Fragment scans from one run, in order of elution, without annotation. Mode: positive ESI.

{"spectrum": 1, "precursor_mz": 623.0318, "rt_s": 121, "productMz": [331.9443, 393.9642, 413.9714, 415.9666, 455.9835, 475.9901, 477.9857, 540.0043, 558.0152, 623.0320], "ab": [119, 213, 130, 121, 183, 203, 326, 886, 295, 999]}

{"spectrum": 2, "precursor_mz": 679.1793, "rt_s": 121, "productMz": [121.0751, 184.0228, 201.0512, 383.0782, 385.0898, 393.0741, 401.0885, 585.1595, 621.1365, 623.1347], "ab": [605, 584, 999, 413, 318, 359, 630, 547, 599, 462]}

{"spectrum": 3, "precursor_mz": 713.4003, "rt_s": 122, "productMz": [377.1862, 391.2043, 409.2137, 550.2819, 568.2878, 582.3050, 583.3032, 600.3157, 681.3741, 713.4003], "ab": [99, 42, 101, 48, 118, 132, 70, 80, 78, 999]}

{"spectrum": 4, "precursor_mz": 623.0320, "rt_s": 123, "productMz": [331.9439, 393.9643, 413.9710, 415.9668, 455.9828, 475.9897, 477.9855, 540.0038, 558.0156, 623.0315], "ab": [101, 202, 128, 114, 174, 191, 323, 873, 283, 999]}

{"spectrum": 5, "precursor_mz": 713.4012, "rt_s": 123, "productMz": [164.0856, 377.1861, 409.2138, 550.2762, 568.2874, 582.3012, 583.3058, 600.3153, 681.3713, 713.4000], "ab": [38, 81, 95, 67, 84, 113, 52, 72, 62, 999]}

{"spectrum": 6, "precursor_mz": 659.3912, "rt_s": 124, "productMz": [124.0860, 132.0774, 162.0706, 163.0914, 164.0861, 272.1520, 288.1469, 316.1431, 317.1479, 496.2669], "ab": [397, 307, 183, 308, 643, 455, 189, 999, 163, 311]}

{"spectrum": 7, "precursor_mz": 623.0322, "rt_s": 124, "productMz": [393.9636, 413.9706, 415.9663, 455.9826, 475.9895, 477.9857, 540.0040, 541.0062, 558.0146, 623.0312], "ab": [206, 120, 112, 162, 183, 316, 835, 98, 281, 999]}

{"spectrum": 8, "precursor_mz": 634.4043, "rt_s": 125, "productMz": [156.1157, 224.1472, 239.0741, 240.0773, 246.1323, 366.1809, 367.1847, 479.2690, 480.2698, 634.4031], "ab": [71, 143, 567, 61, 69, 553, 100, 213, 47, 999]}

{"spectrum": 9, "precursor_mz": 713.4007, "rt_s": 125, "productMz": [124.0859, 377.1863, 409.2133, 550.2756, 568.2884, 582.3022, 583.3075, 600.3140, 681.3746, 713.3999], "ab": [40, 98, 118, 57, 109, 141, 59, 74, 54, 999]}

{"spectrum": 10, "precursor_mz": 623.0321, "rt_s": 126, "productMz": [331.9448, 393.9641, 413.9710, 415.9669, 455.9834, 475.9901, 477.9865, 540.0043, 558.0146, 623.0323], "ab": [98, 212, 135, 129, 161, 194, 341, 881, 280, 999]}

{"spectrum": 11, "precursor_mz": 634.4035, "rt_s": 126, "productMz": [156.1173, 224.1485, 239.0740, 240.0771, 246.1314, 366.1813, 367.1840, 479.2689, 480.2727, 634.4041], "ab": [32, 158, 527, 47, 60, 495, 85, 256, 72, 999]}

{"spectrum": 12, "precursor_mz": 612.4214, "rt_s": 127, "productMz": [84.9970, 100.0827, 156.1157, 157.1193, 171.0802, 199.0783, 224.1485, 298.1900, 326.1860, 327.1895], "ab": [374, 321, 308, 59, 375, 538, 84, 172, 999, 146]}

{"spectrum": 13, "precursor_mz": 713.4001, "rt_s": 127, "productMz": [377.1872, 391.2026, 409.2168, 550.2758, 568.2867, 582.3013, 583.3064, 600.3143, 681.3759, 713.3992], "ab": [98, 43, 125, 42, 91, 171, 51, 102, 56, 999]}

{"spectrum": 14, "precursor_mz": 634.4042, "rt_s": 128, "productMz": [156.1161, 224.1485, 239.0738, 240.0783, 246.1316, 366.1805, 367.1847, 479.2687, 480.2719, 634.4048], "ab": [55, 159, 703, 62, 72, 581, 85, 235, 82, 999]}

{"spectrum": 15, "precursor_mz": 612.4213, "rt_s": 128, "productMz": [84.9972, 100.0828, 156.1164, 171.0814, 199.0787, 224.1497, 298.1895, 324.1723, 326.1861, 327.1894], "ab": [389, 300, 260, 399, 485, 103, 138, 50, 999, 226]}

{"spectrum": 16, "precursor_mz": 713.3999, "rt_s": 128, "productMz": [359.1745, 377.1854, 409.2151, 550.2725, 568.2847, 582.3013, 583.3073, 600.3103, 681.3757, 713.4005], "ab": [60, 94, 113, 60, 118, 130, 51, 75, 49, 999]}

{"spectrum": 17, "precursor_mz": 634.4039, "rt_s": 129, "productMz": [156.1163, 224.1483, 239.0745, 240.0789, 246.1329, 366.1807, 367.1850, 479.2701, 480.2751, 634.4039], "ab": [52, 175, 682, 72, 40, 486, 104, 249, 76, 999]}

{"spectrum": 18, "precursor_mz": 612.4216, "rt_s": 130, "productMz": [84.9970, 100.0832, 156.1165, 171.0808, 199.0790, 224.1485, 298.1898, 324.1717, 326.1856, 327.1896], "ab": [350, 357, 342, 380, 430, 63, 122, 58, 999, 219]}

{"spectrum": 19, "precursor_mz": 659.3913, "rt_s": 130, "productMz": [121.0388, 124.0863, 132.0766, 162.0695, 163.0911, 164.0860, 272.1509, 288.1469, 316.1444, 496.2675], "ab": [145, 202, 224, 190, 198, 549, 528, 261, 999, 340]}

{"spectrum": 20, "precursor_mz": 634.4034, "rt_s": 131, "productMz": [224.1494, 239.0747, 240.0801, 246.1307, 366.1817, 367.1850, 479.2691, 480.2727, 632.3857, 634.4033], "ab": [181, 681, 81, 65, 579, 121, 244, 53, 63, 999]}

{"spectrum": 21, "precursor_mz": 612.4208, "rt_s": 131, "productMz": [84.9967, 100.0836, 156.1152, 171.0813, 199.0783, 224.1496, 298.1893, 324.1683, 326.1857, 327.1899], "ab": [434, 382, 436, 398, 497, 81, 202, 105, 999, 217]}

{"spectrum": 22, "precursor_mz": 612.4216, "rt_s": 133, "productMz": [84.9977, 100.0831, 156.1160, 169.0653, 171.0814, 199.0787, 224.1486, 298.1902, 326.1862, 327.1889], "ab": [567, 582, 633, 158, 679, 568, 166, 258, 999, 311]}

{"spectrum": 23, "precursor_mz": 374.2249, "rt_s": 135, "productMz": [105.0424, 149.0620, 162.0695, 164.0858, 165.0893, 166.0925, 213.0656, 229.0571, 331.9448], "ab": [43, 103, 42, 999, 73, 52, 41, 47, 39]}

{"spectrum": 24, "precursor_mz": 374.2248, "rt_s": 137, "productMz": [130.9764, 135.0537, 149.0598, 164.0863, 165.0873, 247.9232, 271.9140, 306.9834, 331.2084, 355.9510], "ab": [102, 56, 90, 999, 199, 61, 40, 43, 50, 40]}

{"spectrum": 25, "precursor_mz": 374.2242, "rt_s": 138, "productMz": [58.9254, 132.0558, 148.0508, 149.0609, 164.0852, 165.0891, 190.0714, 247.9178, 297.9806, 371.9601], "ab": [56, 56, 48, 72, 999, 102, 52, 59, 81, 58]}

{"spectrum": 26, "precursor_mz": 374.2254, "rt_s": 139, "productMz": [149.0599, 163.0737, 164.0854, 165.0890, 243.9208, 247.9198, 287.9332, 311.1802, 317.9898], "ab": [111, 44, 999, 150, 49, 56, 47, 50, 40]}

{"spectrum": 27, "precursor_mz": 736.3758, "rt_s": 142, "productMz": [99.0148, 164.0854, 165.0904, 262.1296, 263.1345, 290.1264, 291.1310, 403.2166, 417.2329, 418.2319], "ab": [143, 999, 118, 86, 43, 961, 194, 180, 164, 39]}

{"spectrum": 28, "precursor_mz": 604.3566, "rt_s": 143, "productMz": [156.0794, 157.0830, 238.1277, 239.1341, 260.1117, 282.1559, 283.1593, 367.2128, 368.2158, 604.3564], "ab": [410, 56, 236, 28, 34, 577, 116, 450, 105, 999]}

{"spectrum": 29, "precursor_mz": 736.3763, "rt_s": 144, "productMz": [99.0148, 164.0855, 165.0883, 262.1295, 290.1273, 291.1299, 403.2173, 404.2183, 417.2346], "ab": [169, 999, 108, 130, 850, 179, 194, 61, 62]}

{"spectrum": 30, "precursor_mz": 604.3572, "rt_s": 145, "productMz": [156.0800, 157.0856, 210.1339, 238.1279, 239.1317, 282.1559, 283.1605, 367.2110, 368.2169, 604.3566], "ab": [385, 45, 41, 270, 56, 592, 81, 312, 71, 999]}

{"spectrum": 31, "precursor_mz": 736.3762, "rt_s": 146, "productMz": [99.0147, 164.0857, 165.0891, 262.1307, 263.1322, 290.1266, 291.1309, 403.2159, 404.2178, 417.2328], "ab": [198, 999, 116, 118, 31, 911, 154, 251, 58, 46]}

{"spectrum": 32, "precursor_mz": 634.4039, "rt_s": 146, "productMz": [224.1483, 239.0738, 240.0768, 246.1321, 366.1814, 367.1851, 479.2700, 480.2734, 632.3909, 634.4051], "ab": [189, 534, 69, 60, 578, 116, 250, 68, 70, 999]}

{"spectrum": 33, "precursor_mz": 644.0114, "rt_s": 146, "productMz": [86.9763, 100.0831, 101.0864, 125.0704, 173.0615, 224.1478, 300.1689, 328.1652, 329.1676, 644.0129], "ab": [147, 999, 115, 54, 248, 127, 428, 900, 179, 147]}

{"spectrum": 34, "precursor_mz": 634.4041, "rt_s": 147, "productMz": [224.1486, 239.0743, 240.0773, 246.1325, 366.1815, 367.1846, 479.2685, 480.2742, 632.3882, 634.4037], "ab": [210, 663, 64, 70, 536, 115, 232, 60, 52, 999]}

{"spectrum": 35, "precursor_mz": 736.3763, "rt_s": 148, "productMz": [99.0147, 164.0856, 165.0888, 262.1307, 290.1269, 291.1301, 403.2158, 404.2195, 417.2340], "ab": [150, 999, 107, 119, 908, 164, 234, 56, 53]}

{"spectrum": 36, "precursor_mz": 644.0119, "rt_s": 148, "productMz": [86.9772, 100.0826, 156.1153, 173.0612, 224.1470, 300.1696, 301.1747, 328.1663, 329.1671, 644.0090], "ab": [125, 999, 62, 242, 147, 337, 64, 659, 192, 82]}

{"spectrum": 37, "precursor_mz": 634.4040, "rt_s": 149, "productMz": [156.1161, 224.1489, 239.0742, 240.0773, 366.1811, 367.1855, 479.2686, 480.2731, 632.3846, 634.4041], "ab": [58, 190, 588, 67, 546, 122, 232, 74, 59, 999]}

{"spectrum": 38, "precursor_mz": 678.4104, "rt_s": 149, "productMz": [248.1478, 342.1949, 374.2227, 375.2276, 533.2970, 547.3122, 548.3151, 565.3251, 566.3275, 678.4096], "ab": [218, 125, 328, 74, 100, 143, 65, 139, 52, 999]}

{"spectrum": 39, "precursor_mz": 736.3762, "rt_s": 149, "productMz": [99.0148, 164.0856, 165.0889, 262.1308, 290.1271, 291.1306, 403.2164, 404.2193], "ab": [182, 999, 115, 114, 910, 171, 265, 65]}

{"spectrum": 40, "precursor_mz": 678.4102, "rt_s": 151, "productMz": [248.1478, 342.1956, 374.2230, 375.2264, 533.2980, 547.3118, 548.3163, 565.3242, 566.3274, 678.4102], "ab": [235, 145, 365, 73, 97, 148, 57, 138, 57, 999]}

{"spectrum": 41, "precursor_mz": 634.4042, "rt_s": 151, "productMz": [224.1483, 239.0736, 240.0773, 246.1331, 366.1815, 367.1855, 479.2682, 480.2704, 632.3884, 634.4039], "ab": [164, 525, 52, 80, 448, 100, 213, 48, 86, 999]}

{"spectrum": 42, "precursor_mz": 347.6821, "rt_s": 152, "productMz": [86.0658, 121.0396, 164.0842, 196.0453, 214.0589, 232.0700, 261.1268, 266.1172, 275.1254, 343.1605], "ab": [999, 207, 181, 294, 168, 233, 198, 521, 183, 287]}

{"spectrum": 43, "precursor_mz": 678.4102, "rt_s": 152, "productMz": [248.1476, 342.1956, 374.2229, 375.2269, 533.2971, 547.3130, 548.3153, 565.3239, 566.3257, 678.4097], "ab": [240, 144, 367, 84, 105, 140, 55, 140, 55, 999]}

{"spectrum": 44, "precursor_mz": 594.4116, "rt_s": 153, "productMz": [152.0469, 171.9830, 180.0246, 198.0394, 212.1108, 224.1484, 225.1511, 369.0481], "ab": [31, 35, 34, 117, 43, 999, 159, 57]}

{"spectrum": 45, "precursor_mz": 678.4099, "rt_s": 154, "productMz": [248.1480, 342.1959, 374.2231, 375.2261, 533.2982, 547.3126, 548.3154, 565.3228, 566.3265, 678.4091], "ab": [253, 154, 378, 84, 89, 150, 50, 155, 59, 999]}

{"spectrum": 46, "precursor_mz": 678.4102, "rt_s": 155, "productMz": [248.1480, 342.1952, 374.2233, 375.2263, 533.2957, 547.3128, 548.3165, 565.3237, 566.3273, 678.4098], "ab": [228, 139, 373, 81, 101, 149, 52, 152, 54, 999]}

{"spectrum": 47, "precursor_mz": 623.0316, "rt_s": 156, "productMz": [393.9634, 413.9718, 415.9666, 455.9833, 475.9901, 477.9855, 540.0043, 541.0076, 558.0148, 623.0323], "ab": [170, 109, 98, 146, 156, 289, 758, 87, 257, 999]}

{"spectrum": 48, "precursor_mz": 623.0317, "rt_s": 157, "productMz": [331.9447, 393.9639, 413.9708, 415.9668, 455.9828, 475.9893, 477.9856, 540.0039, 558.0146, 623.0317], "ab": [108, 183, 126, 114, 162, 189, 323, 851, 259, 999]}

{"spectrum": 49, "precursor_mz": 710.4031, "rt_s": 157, "productMz": [153.0294, 164.0865, 326.1264, 344.1377, 345.1427, 457.2261, 579.3360, 664.3889, 665.3944, 708.4232], "ab": [205, 142, 534, 965, 230, 215, 265, 413, 178, 999]}

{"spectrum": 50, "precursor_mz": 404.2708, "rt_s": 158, "productMz": [86.0650, 114.1009, 163.1266, 187.9771, 216.1603, 269.9258, 291.1809, 292.1867, 402.2494, 404.2692], "ab": [85, 42, 42, 43, 42, 43, 999, 324, 55, 553]}

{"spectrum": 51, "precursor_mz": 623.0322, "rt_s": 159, "productMz": [331.9450, 393.9639, 413.9714, 415.9662, 455.9834, 475.9908, 477.9864, 540.0040, 558.0148, 623.0320], "ab": [101, 210, 127, 127, 174, 205, 338, 917, 314, 999]}

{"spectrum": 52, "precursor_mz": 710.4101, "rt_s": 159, "productMz": [186.0704, 326.1268, 327.1290, 344.1384, 345.1424, 374.2220, 406.2495, 579.3371, 664.3928, 708.4299], "ab": [261, 609, 173, 999, 187, 235, 193, 440, 309, 854]}

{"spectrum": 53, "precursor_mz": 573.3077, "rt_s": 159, "productMz": [238.2030, 266.1980, 351.2550, 373.2377, 377.1918, 471.3265, 472.3331, 529.3165, 530.3215, 573.3066], "ab": [41, 60, 54, 35, 56, 143, 36, 103, 31, 999]}

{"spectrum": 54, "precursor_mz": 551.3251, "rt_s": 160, "productMz": [153.1049, 154.1083, 169.0220, 238.1647, 238.2009, 239.2054, 266.1978, 267.2014, 268.0975, 551.3236], "ab": [999, 112, 73, 211, 215, 41, 291, 65, 79, 61]}

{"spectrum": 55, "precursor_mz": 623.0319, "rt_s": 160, "productMz": [331.9444, 393.9637, 413.9719, 415.9671, 455.9827, 475.9896, 477.9858, 540.0043, 558.0153, 623.0314], "ab": [121, 216, 141, 140, 177, 207, 356, 940, 282, 999]}

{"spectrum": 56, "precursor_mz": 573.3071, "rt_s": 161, "productMz": [238.2017, 266.1981, 351.2552, 373.2386, 377.1906, 471.3273, 472.3301, 529.3154, 530.3198, 573.3070], "ab": [56, 71, 44, 35, 51, 158, 43, 85, 35, 999]}

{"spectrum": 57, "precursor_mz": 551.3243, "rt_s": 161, "productMz": [153.1049, 154.1083, 169.0219, 238.1650, 238.2013, 239.2050, 266.1983, 267.2014, 268.0978, 551.3251], "ab": [999, 107, 72, 184, 239, 39, 309, 54, 78, 61]}

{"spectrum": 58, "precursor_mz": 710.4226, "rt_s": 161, "productMz": [142.0620, 164.0861, 248.1128, 276.1105, 326.1261, 344.1379, 579.3395, 664.3943, 708.4312, 710.4330], "ab": [119, 118, 122, 128, 248, 424, 240, 163, 308, 999]}

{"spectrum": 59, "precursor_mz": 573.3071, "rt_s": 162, "productMz": [238.2015, 266.1984, 351.2561, 373.2385, 377.1916, 471.3272, 472.3304, 529.3163, 530.3195, 573.3071], "ab": [59, 77, 60, 37, 59, 162, 45, 94, 31, 999]}

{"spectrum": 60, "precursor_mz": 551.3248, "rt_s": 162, "productMz": [153.1049, 154.1079, 169.0223, 238.1652, 238.2014, 239.2049, 266.1982, 267.2011, 268.0983, 551.3253], "ab": [999, 115, 77, 195, 250, 43, 312, 57, 83, 63]}

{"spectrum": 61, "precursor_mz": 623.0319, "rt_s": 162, "productMz": [393.9641, 413.9709, 415.9664, 455.9827, 475.9892, 477.9856, 540.0042, 541.0058, 558.0144, 623.0314], "ab": [158, 108, 108, 164, 169, 308, 779, 89, 254, 999]}

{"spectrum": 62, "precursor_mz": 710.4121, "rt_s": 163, "productMz": [142.0629, 164.0851, 248.1141, 276.1102, 326.1262, 344.1379, 389.2013, 579.3384, 664.3929, 708.4368], "ab": [941, 613, 781, 759, 651, 999, 844, 457, 420, 468]}

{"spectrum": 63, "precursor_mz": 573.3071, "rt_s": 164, "productMz": [238.2014, 266.1985, 351.2556, 373.2392, 377.1906, 471.3270, 472.3293, 529.3163, 530.3199, 573.3073], "ab": [59, 78, 57, 41, 57, 163, 48, 96, 31, 999]}

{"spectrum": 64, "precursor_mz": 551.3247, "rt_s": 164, "productMz": [153.1048, 154.1084, 169.0223, 210.1678, 238.1649, 238.2014, 266.1981, 267.2014, 268.0981, 551.3240], "ab": [999, 111, 65, 36, 183, 231, 311, 62, 73, 51]}

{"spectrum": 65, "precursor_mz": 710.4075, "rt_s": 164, "productMz": [114.0643, 142.0628, 164.0854, 248.1136, 276.1105, 326.1266, 344.1391, 389.2002, 664.3925, 710.4091], "ab": [167, 643, 386, 414, 488, 360, 583, 500, 263, 999]}

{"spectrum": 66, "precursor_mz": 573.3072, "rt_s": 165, "productMz": [238.2019, 266.1987, 351.2563, 373.2395, 377.1908, 444.3151, 471.3274, 472.3301, 529.3157, 573.3071], "ab": [62, 84, 54, 40, 56, 32, 167, 49, 96, 999]}

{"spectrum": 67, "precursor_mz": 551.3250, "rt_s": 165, "productMz": [153.1048, 154.1083, 169.0221, 210.1679, 238.1652, 238.2014, 266.1982, 267.2014, 268.0985, 551.3248], "ab": [999, 105, 79, 44, 201, 244, 328, 52, 84, 58]}

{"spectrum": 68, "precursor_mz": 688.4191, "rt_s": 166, "productMz": [163.0902, 164.0856, 165.0880, 224.1487, 276.1469, 277.1503, 304.1429, 305.1474, 685.3312, 686.3333], "ab": [98, 999, 102, 262, 376, 75, 480, 124, 48, 35]}

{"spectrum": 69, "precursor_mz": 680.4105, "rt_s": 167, "productMz": [224.1483, 257.0862, 352.1642, 384.1935, 425.2108, 602.3799, 607.3547, 634.4061, 678.4103, 680.4090], "ab": [200, 182, 178, 178, 338, 193, 207, 371, 511, 999]}

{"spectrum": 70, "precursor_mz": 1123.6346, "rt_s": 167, "productMz": [573.3073, 574.3107, 575.3109], "ab": [999, 324, 106]}

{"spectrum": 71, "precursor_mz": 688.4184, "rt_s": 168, "productMz": [113.0320, 163.0896, 164.0856, 165.0895, 224.1485, 276.1470, 277.1494, 304.1433, 305.1477, 685.3207], "ab": [60, 111, 999, 94, 234, 408, 80, 473, 95, 70]}

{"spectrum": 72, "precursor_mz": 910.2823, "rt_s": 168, "productMz": [140.0830, 196.0253, 200.1092, 210.0411, 211.0438, 214.0370, 228.0526, 399.1515, 573.3092, 623.1970], "ab": [308, 136, 179, 999, 153, 259, 403, 359, 171, 118]}

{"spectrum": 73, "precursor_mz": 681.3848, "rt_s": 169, "productMz": [257.0865, 352.1645, 425.2078, 465.2540, 593.2745, 607.3553, 634.4047, 667.3174, 678.3993, 681.3834], "ab": [38, 42, 141, 42, 50, 54, 73, 62, 39, 999]}

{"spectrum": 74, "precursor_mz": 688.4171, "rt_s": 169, "productMz": [163.0904, 164.0856, 165.0891, 224.1480, 276.1467, 304.1436, 305.1467, 593.2741, 667.3115, 685.3243], "ab": [92, 999, 88, 218, 336, 468, 91, 130, 95, 97]}

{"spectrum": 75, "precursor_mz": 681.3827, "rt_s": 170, "productMz": [279.1448, 425.2122, 426.2140, 521.3110, 593.2759, 594.2843, 621.2700, 667.3134, 678.3928, 681.3834], "ab": [34, 133, 29, 21, 70, 20, 21, 58, 24, 999]}

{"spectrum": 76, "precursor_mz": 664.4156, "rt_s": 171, "productMz": [224.1487, 260.1122, 278.1234, 310.1502, 377.2336, 392.2017, 424.2249, 501.2907, 632.3906, 664.4144], "ab": [81, 134, 58, 74, 52, 51, 179, 61, 59, 999]}

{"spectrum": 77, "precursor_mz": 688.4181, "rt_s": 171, "productMz": [163.0908, 164.0857, 224.1469, 276.1467, 277.1500, 304.1431, 305.1469, 593.2751, 667.3146, 685.3231], "ab": [99, 999, 133, 295, 88, 470, 116, 187, 136, 106]}

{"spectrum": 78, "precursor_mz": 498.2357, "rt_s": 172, "productMz": [146.0578, 162.0907, 198.0941, 226.0914, 368.2287, 370.2257, 384.2243, 396.2249, 404.2056, 432.2012], "ab": [999, 134, 908, 336, 351, 115, 212, 147, 157, 110]}

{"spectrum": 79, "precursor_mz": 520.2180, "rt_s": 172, "productMz": [153.0297, 198.0944, 199.0971, 220.0778, 280.1031, 281.1070, 348.2459, 384.2231, 402.2336, 484.2402], "ab": [106, 616, 74, 194, 999, 126, 76, 155, 76, 80]}

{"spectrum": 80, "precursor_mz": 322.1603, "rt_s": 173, "productMz": [81.0384, 95.0552, 107.0579, 109.0729, 119.0588, 121.0745, 133.0769, 157.0554, 185.0895, 251.1412], "ab": [673, 999, 271, 623, 372, 234, 450, 276, 281, 294]}

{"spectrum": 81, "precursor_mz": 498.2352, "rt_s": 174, "productMz": [146.0577, 162.0910, 198.0940, 226.0906, 368.2271, 370.2252, 384.2223, 396.2237, 404.2042, 406.2029], "ab": [999, 172, 784, 298, 432, 153, 561, 181, 186, 144]}

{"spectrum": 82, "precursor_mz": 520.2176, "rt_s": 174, "productMz": [153.0293, 164.0463, 180.0797, 198.0941, 220.0779, 280.1030, 281.1064, 384.2224, 386.2228, 484.2393], "ab": [189, 75, 84, 480, 157, 999, 99, 262, 96, 99]}

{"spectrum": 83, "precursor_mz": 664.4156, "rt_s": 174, "productMz": [121.0749, 184.0233, 197.0557, 201.0517, 225.0525, 424.2246, 425.1251, 443.1358, 627.2076, 664.4155], "ab": [182, 203, 194, 179, 155, 192, 238, 245, 194, 999]}

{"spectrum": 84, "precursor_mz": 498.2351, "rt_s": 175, "productMz": [146.0579, 162.0906, 198.0941, 226.0911, 368.2275, 384.2232, 396.2238, 404.2042, 406.2031, 412.2188], "ab": [999, 253, 754, 281, 613, 674, 230, 251, 184, 175]}

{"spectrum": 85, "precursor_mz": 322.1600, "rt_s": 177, "productMz": [81.0377, 93.0398, 95.0559, 105.0416, 107.0572, 109.0736, 119.0589, 133.0771, 185.0910, 251.1415], "ab": [576, 383, 999, 335, 357, 823, 390, 613, 360, 653]}

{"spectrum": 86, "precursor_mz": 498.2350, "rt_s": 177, "productMz": [146.0574, 162.0903, 198.0946, 368.2274, 384.2229, 386.2212, 396.2241, 404.2057, 406.2025, 412.2183], "ab": [474, 283, 227, 635, 999, 211, 252, 225, 230, 283]}

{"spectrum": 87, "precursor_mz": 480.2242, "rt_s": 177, "productMz": [102.0624, 162.0911, 384.2237, 385.2277, 386.2203, 412.2191, 420.2005, 422.2001, 450.1909, 480.2220], "ab": [117, 222, 999, 284, 254, 372, 237, 127, 105, 107]}

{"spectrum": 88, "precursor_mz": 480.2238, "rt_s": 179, "productMz": [162.0909, 384.2240, 385.2257, 386.2227, 412.2186, 414.2173, 420.2007, 422.1997, 450.1967, 480.2246], "ab": [267, 999, 321, 273, 350, 101, 277, 194, 96, 96]}

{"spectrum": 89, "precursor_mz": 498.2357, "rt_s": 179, "productMz": [162.0910, 368.2276, 370.2254, 384.2231, 385.2269, 386.2215, 396.2240, 404.2057, 406.2011, 412.2184], "ab": [202, 512, 186, 999, 182, 178, 262, 248, 205, 252]}

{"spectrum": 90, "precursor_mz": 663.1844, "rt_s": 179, "productMz": [121.0746, 197.0576, 201.0514, 376.2061, 425.1256, 435.1256, 443.1350, 616.3944, 617.3959, 663.1884], "ab": [197, 177, 190, 314, 220, 153, 225, 999, 392, 218]}

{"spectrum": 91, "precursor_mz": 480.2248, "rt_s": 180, "productMz": [102.0614, 162.0909, 384.2221, 385.2246, 386.2207, 412.2189, 413.2198, 414.2145, 420.1992, 422.1976], "ab": [104, 256, 999, 207, 318, 432, 116, 132, 300, 276]}

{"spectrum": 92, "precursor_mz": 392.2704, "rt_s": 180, "productMz": [124.9933, 263.1521, 284.2498, 290.2327, 291.2372, 390.2474, 392.2710], "ab": [61, 53, 65, 999, 221, 45, 285]}

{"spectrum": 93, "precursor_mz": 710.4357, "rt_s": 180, "productMz": [248.1478, 374.2218, 406.2527, 533.2979, 565.3289, 579.3409, 580.3448, 597.3500, 617.2382, 710.4354], "ab": [58, 122, 82, 55, 65, 296, 80, 84, 75, 999]}

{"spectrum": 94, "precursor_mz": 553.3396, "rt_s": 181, "productMz": [153.1050, 154.1079, 210.1669, 238.1638, 238.2019, 239.2044, 266.1982, 267.2036, 525.3474, 553.3375], "ab": [999, 91, 43, 123, 352, 69, 479, 69, 65, 46]}

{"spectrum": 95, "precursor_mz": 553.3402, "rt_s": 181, "productMz": [100.0825, 153.1049, 154.1079, 210.1673, 214.1635, 238.1656, 238.2008, 242.1611, 266.1979, 267.2017], "ab": [90, 999, 141, 59, 60, 144, 330, 67, 403, 87]}

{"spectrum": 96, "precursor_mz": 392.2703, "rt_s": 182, "productMz": [149.0012, 290.2325, 291.2368, 335.1121, 392.2724], "ab": [79, 999, 189, 43, 348]}

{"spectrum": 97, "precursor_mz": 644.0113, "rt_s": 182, "productMz": [211.1161, 224.1480, 225.1510, 253.0561, 335.1132, 355.2504, 380.1616, 602.3827, 630.3740, 644.0153], "ab": [77, 999, 120, 188, 117, 89, 92, 82, 76, 143]}

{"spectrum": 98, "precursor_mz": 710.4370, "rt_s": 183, "productMz": [342.1935, 374.2239, 406.2505, 547.3153, 565.3234, 579.3399, 580.3465, 597.3544, 631.2568, 710.4379], "ab": [55, 136, 117, 56, 76, 279, 105, 65, 51, 999]}

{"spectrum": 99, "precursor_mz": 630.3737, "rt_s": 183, "productMz": [100.0823, 196.1503, 224.1486, 225.1517, 253.0552, 355.2504, 380.1604, 390.1833, 493.2483, 630.3727], "ab": [55, 69, 999, 236, 148, 61, 148, 88, 109, 977]}

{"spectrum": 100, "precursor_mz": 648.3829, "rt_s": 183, "productMz": [224.1480, 253.0552, 379.1639, 380.1625, 390.1821, 405.2673, 411.1930, 490.3237, 630.3761, 648.3836], "ab": [632, 731, 210, 298, 235, 195, 457, 208, 247, 999]}

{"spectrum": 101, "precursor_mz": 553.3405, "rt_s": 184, "productMz": [100.0831, 153.1051, 154.1088, 214.1635, 238.1655, 238.2020, 242.1599, 266.1977, 267.2023, 525.3466], "ab": [322, 999, 115, 298, 130, 330, 243, 401, 94, 60]}

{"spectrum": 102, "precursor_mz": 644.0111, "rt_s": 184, "productMz": [206.1327, 224.1485, 246.1333, 253.0554, 355.2495, 380.1623, 390.1830, 490.3218, 576.3623, 630.3728], "ab": [135, 999, 125, 525, 132, 193, 227, 149, 145, 222]}

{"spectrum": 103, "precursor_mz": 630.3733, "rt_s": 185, "productMz": [196.1508, 210.0970, 224.1482, 225.1513, 253.0541, 338.2054, 380.1612, 390.1829, 493.2492, 630.3722], "ab": [63, 50, 999, 247, 92, 52, 159, 79, 109, 776]}

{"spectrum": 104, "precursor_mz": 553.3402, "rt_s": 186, "productMz": [100.0830, 153.1044, 154.1079, 210.1672, 214.1629, 238.1658, 238.2022, 242.1592, 266.1981, 267.2046], "ab": [567, 999, 154, 70, 567, 115, 336, 460, 502, 85]}

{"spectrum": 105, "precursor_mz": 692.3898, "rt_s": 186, "productMz": [176.1235, 354.1223, 356.1743, 367.1541, 372.1335, 480.2414, 547.2771, 660.3650, 661.3680, 692.3920], "ab": [115, 252, 90, 104, 157, 81, 102, 328, 144, 999]}

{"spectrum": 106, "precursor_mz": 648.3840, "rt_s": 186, "productMz": [196.1505, 224.1488, 253.0544, 379.1661, 380.1609, 390.1824, 411.1942, 490.3233, 630.3734, 648.3819], "ab": [264, 725, 999, 258, 376, 246, 619, 205, 254, 743]}

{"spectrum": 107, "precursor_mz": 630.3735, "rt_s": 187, "productMz": [196.1507, 224.1481, 225.1516, 253.0547, 355.2503, 380.1616, 390.1822, 477.2915, 493.2477, 630.3727], "ab": [60, 999, 241, 87, 49, 131, 71, 43, 98, 784]}

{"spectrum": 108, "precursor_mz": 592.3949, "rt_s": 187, "productMz": [100.0830, 156.0796, 196.1513, 210.0961, 224.1468, 238.1284, 327.1793, 337.2003, 355.2523, 592.3972], "ab": [100, 720, 289, 290, 368, 999, 109, 162, 229, 108]}

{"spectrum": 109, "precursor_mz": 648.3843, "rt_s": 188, "productMz": [196.1507, 224.1479, 253.0540, 379.1647, 380.1607, 390.1809, 411.1928, 490.3221, 630.3718, 648.3828], "ab": [220, 799, 999, 270, 390, 325, 628, 213, 312, 766]}

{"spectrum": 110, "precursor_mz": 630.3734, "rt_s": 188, "productMz": [196.1517, 224.1484, 225.1519, 253.0546, 338.2057, 355.2519, 380.1605, 390.1812, 493.2487, 630.3724], "ab": [61, 999, 231, 92, 53, 53, 144, 65, 97, 711]}

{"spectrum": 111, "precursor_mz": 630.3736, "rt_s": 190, "productMz": [196.1523, 224.1484, 225.1515, 253.0542, 337.2012, 338.2060, 380.1604, 390.1823, 493.2484, 630.3723], "ab": [70, 999, 267, 98, 52, 75, 150, 80, 125, 861]}

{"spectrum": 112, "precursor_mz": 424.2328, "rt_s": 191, "productMz": [120.0754, 320.2481, 356.2265, 357.2292, 358.2249, 370.2429, 371.2470, 372.2407, 392.2048, 394.2014], "ab": [149, 167, 999, 203, 266, 326, 80, 92, 108, 84]}

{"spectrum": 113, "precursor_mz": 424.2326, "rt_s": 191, "productMz": [120.0754, 320.2485, 356.2271, 357.2299, 358.2248, 370.2433, 371.2466, 372.2412, 392.2050, 394.2033], "ab": [174, 189, 999, 216, 264, 364, 77, 94, 119, 74]}

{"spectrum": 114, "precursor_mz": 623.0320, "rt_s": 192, "productMz": [393.9641, 413.9712, 415.9663, 455.9825, 475.9899, 477.9857, 540.0043, 541.0062, 558.0156, 623.0314], "ab": [156, 108, 100, 137, 159, 288, 791, 97, 265, 999]}

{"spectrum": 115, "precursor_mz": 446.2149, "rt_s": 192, "productMz": [374.2594, 375.2630, 410.2368, 411.2415, 412.2352, 413.2353, 444.3024], "ab": [672, 137, 999, 195, 282, 44, 42]}

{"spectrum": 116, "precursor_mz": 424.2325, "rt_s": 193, "productMz": [120.0755, 320.2489, 356.2271, 357.2300, 358.2249, 370.2430, 371.2466, 372.2408, 388.2543, 392.2053], "ab": [173, 161, 999, 222, 286, 329, 80, 92, 68, 95]}

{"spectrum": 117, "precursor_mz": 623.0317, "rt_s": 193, "productMz": [393.9637, 413.9716, 415.9675, 455.9838, 475.9903, 477.9860, 540.0045, 541.0070, 558.0154, 623.0319], "ab": [181, 117, 103, 146, 158, 304, 832, 95, 271, 999]}

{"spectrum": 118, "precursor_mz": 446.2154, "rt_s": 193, "productMz": [374.2589, 375.2631, 410.2371, 411.2410, 412.2354, 413.2375, 444.3019], "ab": [681, 154, 999, 225, 288, 42, 39]}

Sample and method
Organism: Moorena bouillonii
Acquired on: impact HD
Sample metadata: shrimp association: shrimp; material: cyanobacterial biomass; latitude and longitude as deposited: 10.55 N, 72.62 E; setting: Lakshadweep Islands; extract: dichloromethane-methanol (2:1)
Study: Moorena bouillonii extracts
Accession: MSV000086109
